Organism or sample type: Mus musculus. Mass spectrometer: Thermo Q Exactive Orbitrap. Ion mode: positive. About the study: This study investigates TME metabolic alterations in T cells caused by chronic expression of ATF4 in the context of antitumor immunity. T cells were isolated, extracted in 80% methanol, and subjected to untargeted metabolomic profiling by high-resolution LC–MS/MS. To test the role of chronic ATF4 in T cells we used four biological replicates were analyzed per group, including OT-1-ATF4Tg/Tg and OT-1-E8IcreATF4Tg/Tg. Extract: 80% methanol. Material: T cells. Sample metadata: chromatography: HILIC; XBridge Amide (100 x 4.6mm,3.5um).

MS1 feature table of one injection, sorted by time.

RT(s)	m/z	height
646	165.1133	3.0e4
648	171.0164	2.0e5
648	118.0819	1.0e5
648	118.0826	1.0e5
648	116.0343	1.0e5
648	375.1137	9.5e4
648	157.0604	6.8e4
648	166.0788	5.7e4
648	325.0514	4.4e4
648	83.0577	3.9e4
648	347.0332	3.3e4
648	363.0070	3.1e4
648	217.1179	2.6e4
648	114.1276	2.4e4
649	133.0991	2.1e5
649	87.0552	2.0e5
649	134.0574	1.0e5
649	214.0585	1.0e5
649	309.0775	4.0e4
649	215.1023	2.4e4
649	140.1067	2.4e4
649	241.1542	2.4e4
651	740.1406	1.7e5
651	166.0971	1.7e5
651	238.0447	1.0e5
651	132.1192	1.0e5
651	204.0861	7.3e4
651	151.0962	6.4e4
651	762.1215	4.5e4
651	168.0766	3.3e4
651	231.2175	2.1e4
651	198.1487	2.0e4
651	196.1078	2.0e4
653	230.1396	5.0e5
653	630.0688	2.4e5
653	646.0429	2.1e5
653	668.0252	1.0e5
653	125.0901	1.0e5
653	133.0647	9.2e4
653	113.1073	7.2e4
653	254.0185	6.9e4
653	208.1077	5.1e4
653	136.0866	3.0e4
653	242.1746	2.8e4
653	142.0863	2.6e4
653	125.0425	2.6e4
653	105.0699	2.4e4
653	69.4560	2.3e4
653	422.0352	2.2e4
654	132.1114	9.1e4
654	652.0514	7.4e4
654	96.0443	5.4e4
654	260.0525	4.8e4
654	683.9972	3.8e4
654	287.2321	3.2e4
654	192.1016	2.6e4
654	156.0654	2.5e4
654	118.0933	2.5e4
656	159.0763	1.3e5
656	226.2037	4.8e4
656	146.1287	2.1e4
656	167.0482	2.1e4
656	104.0528	2.1e4
658	76.0393	5.2e5
658	182.1901	7.2e4
658	243.2427	5.8e4
658	361.1823	5.1e4
658	138.0546	4.7e4
658	647.0460	4.3e4
658	60.0639	3.4e4
659	160.1330	4.4e5
659	69.0448	1.3e5
659	257.9323	9.0e4
659	274.9589	4.1e4
659	170.0923	4.0e4
659	180.1129	2.3e4
659	130.1227	2.0e4
661	118.0825	8.6e4
661	245.1128	5.6e4
661	182.1367	2.2e4
663	128.9536	4.2e4
663	126.1023	4.0e4
663	146.1602	3.2e4
663	202.1434	2.4e4
663	62.9819	2.3e4
663	178.1337	2.2e4
664	279.2789	3.9e4
664	135.0027	3.4e4
664	85.0840	2.7e4
664	191.0659	2.4e4
664	181.1080	2.3e4
664	106.9716	2.1e4
666	188.1755	3.0e5
666	144.9272	1.3e5
666	215.2227	4.5e4
666	183.1239	3.3e4
666	186.9952	3.3e4
666	258.1445	2.4e4
668	132.0969	4.5e5
668	239.2478	1.2e5
